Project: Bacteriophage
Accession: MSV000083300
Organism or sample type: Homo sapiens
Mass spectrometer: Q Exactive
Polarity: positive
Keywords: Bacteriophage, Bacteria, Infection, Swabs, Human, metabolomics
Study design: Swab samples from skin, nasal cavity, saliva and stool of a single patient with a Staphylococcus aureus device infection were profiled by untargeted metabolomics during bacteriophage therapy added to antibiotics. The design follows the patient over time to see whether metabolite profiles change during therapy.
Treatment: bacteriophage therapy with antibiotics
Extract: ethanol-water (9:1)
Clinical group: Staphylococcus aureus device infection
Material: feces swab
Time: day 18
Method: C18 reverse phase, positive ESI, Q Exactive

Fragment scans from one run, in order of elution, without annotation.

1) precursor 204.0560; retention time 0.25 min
|mass/charge|norm. int.|
|---|---|
|131.0198|2|
|132.0177|7|
|137.0191|3|
|137.9972|8|
|138.0177|8|
|144.0191|6|
|153.0238|2|
|156.0079|5|
|162.0295|3|
|165.9923|10|
|175.9768|3|
|186.0585|13|
|192.9868|5|
|193.9874|48|
|194.9833|4|
|199.0126|4|
|199.0449|2|
|204.0562|100|

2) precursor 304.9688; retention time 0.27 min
|mass/charge|norm. int.|
|---|---|
|155.0190|30|
|161.0294|16|
|173.0137|36|
|173.0298|32|
|178.0142|20|
|179.0136|68|
|184.0148|20|
|185.0139|100|
|185.0300|29|
|191.0132|42|
|194.0186|27|
|200.0187|47|
|203.0401|26|
|206.0191|21|
|215.0234|21|
|224.0294|30|
|229.0044|22|
|245.0512|24|

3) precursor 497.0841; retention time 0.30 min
|mass/charge|norm. int.|
|---|---|
|224.0717|27|
|229.0044|45|
|241.0051|78|
|243.0203|25|
|255.0203|100|
|259.0156|19|
|267.0202|75|
|271.0145|34|
|285.0309|71|
|289.0265|24|
|297.0305|43|
|315.0409|34|
|327.0431|35|
|335.0312|36|
|345.0520|64|
|357.0528|37|
|361.0485|25|
|405.0750|54|

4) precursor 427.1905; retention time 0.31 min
|mass/charge|norm. int.|
|---|---|
|69.0340|2|
|85.0285|2|
|109.0261|70|
|127.0393|2|
|128.0555|1|
|168.0997|62|
|173.0294|13|
|191.0401|6|
|214.0926|89|
|232.1032|100|
|248.0247|2|
|255.1194|2|
|279.0381|3|
|282.0802|53|
|300.1281|2|
|302.0184|2|
|325.0422|2|
|359.2027|23|

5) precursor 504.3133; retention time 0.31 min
|mass/charge|norm. int.|
|---|---|
|128.1375|1|
|160.1341|3|
|173.0297|11|
|191.0404|3|
|214.0925|100|
|215.0945|2|
|232.1033|71|
|255.1198|1|
|300.1313|2|
|359.2034|27|
|429.1771|1|
|441.7182|1|
|444.6563|1|
|494.7759|1|

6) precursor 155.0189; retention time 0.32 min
|mass/charge|norm. int.|
|---|---|
|58.9983|2|
|77.0087|3|
|100.0245|10|
|101.0085|9|
|103.0242|3|
|105.0034|5|
|113.0084|15|
|118.0349|5|
|119.0190|37|
|131.0190|100|
|132.0192|9|
|133.0346|6|
|137.0294|5|
|142.0352|2|
|145.0346|6|
|147.0502|4|
|149.0296|17|
|155.0191|28|

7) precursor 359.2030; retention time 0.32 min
|mass/charge|norm. int.|
|---|---|
|155.0185|3|
|173.0296|30|
|191.0402|9|
|196.0452|4|
|214.0926|100|
|229.0047|3|
|230.0054|4|
|232.1033|69|
|242.0060|7|
|242.0519|3|
|255.1202|2|
|257.0129|3|
|260.0170|2|
|269.0166|2|
|284.0630|2|
|290.0262|2|
|336.0310|3|
|359.2066|2|

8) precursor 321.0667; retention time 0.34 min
|mass/charge|norm. int.|
|---|---|
|131.0191|2|
|143.0191|4|
|152.0710|2|
|155.0188|5|
|157.0348|2|
|161.0297|4|
|173.0296|10|
|175.0452|2|
|185.0298|4|
|201.0244|59|
|213.0244|18|
|219.0352|100|
|231.0355|21|
|237.0453|3|
|242.0510|3|
|249.0460|10|
|261.0464|3|
|321.0676|9|

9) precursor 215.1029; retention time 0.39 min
|mass/charge|norm. int.|
|---|---|
|70.0655|26|
|72.0812|11|
|107.0606|13|
|116.0705|11|
|119.0188|7|
|133.0762|30|
|137.0711|39|
|149.0703|8|
|151.0864|15|
|161.0712|45|
|171.0506|9|
|173.0295|9|
|175.0459|11|
|179.0817|79|
|187.0444|9|
|192.0415|6|
|197.0921|86|
|215.1046|100|

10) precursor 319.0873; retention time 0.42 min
|mass/charge|norm. int.|
|---|---|
|85.0286|2|
|99.0439|2|
|155.0192|3|
|157.0350|4|
|173.0127|3|
|173.0299|6|
|173.0660|15|
|175.0465|10|
|185.0660|3|
|193.0555|3|
|199.0452|69|
|211.0451|19|
|217.0560|100|
|217.0770|5|
|221.0316|2|
|229.0561|26|
|240.0724|4|
|247.0662|9|

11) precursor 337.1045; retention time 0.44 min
|mass/charge|norm. int.|
|---|---|
|52.9871|5|
|96.9562|5|
|173.0132|10|
|174.9914|14|
|186.8847|6|
|193.0027|9|
|199.0281|8|
|217.0015|14|
|217.0385|30|
|229.0418|7|
|235.0136|8|
|239.9455|7|
|337.1045|100|

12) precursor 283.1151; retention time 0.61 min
|mass/charge|norm. int.|
|---|---|
|58.0459|3|
|79.0985|4|
|261.2673|4|
|283.1156|100|
